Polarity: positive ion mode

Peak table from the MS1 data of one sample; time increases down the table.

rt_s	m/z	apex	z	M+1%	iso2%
988	686.636	2.4e1	-	-	-
988	521.488	2.1e1	-	-	-
988	744.609	1.8e1	-	-	-
988	708.729	1.7e1	-	-	-
988	557.493	1.6e1	-	-	-
988	516.459	1.3e1	-	-	-
988	611.186	4.8e1	-	-	-
988	605.588	3.6e1	-	-	-
988	569.585	3.0e1	-	-	-
988	149.934	1.4e1	-	-	-
988	149.025	1.0e1	-	-	-
989	141.000	2.5e1	-	-	-
989	497.492	1.1e1	-	-	-
989	147.937	9.1e0	-	-	-
989	650.643	4.3e1	-	-	-
989	591.552	3.7e1	-	-	-
989	103.959	3.1e1	-	-	-
989	532.478	1.8e1	-	-	-
989	626.200	1.8e1	-	-	-
989	145.953	1.0e1	-	-	-
990	596.610	3.8e1	-	-	-
990	577.542	3.6e1	-	-	-
990	674.661	2.9e1	-	-	-
990	624.201	2.7e1	-	-	-
990	607.592	4.2e1	-	-	-
990	581.577	3.5e1	-	-	-
990	586.530	2.7e1	-	-	-
990	650.531	1.0e1	-	-	-
991	632.623	5.1e1	-	-	-
991	568.583	4.7e1	-	-	-
991	554.576	3.7e1	-	-	-
991	562.542	3.6e1	-	-	-
991	617.570	3.4e1	-	-	-
991	526.529	3.2e1	-	-	-
991	644.604	3.3e1	-	-	-
991	553.547	3.1e1	-	-	-
991	273.171	2.7e1	-	-	-
991	539.531	2.4e1	-	-	-
991	673.651	2.2e1	-	-	-
991	466.433	1.2e1	-	-	-
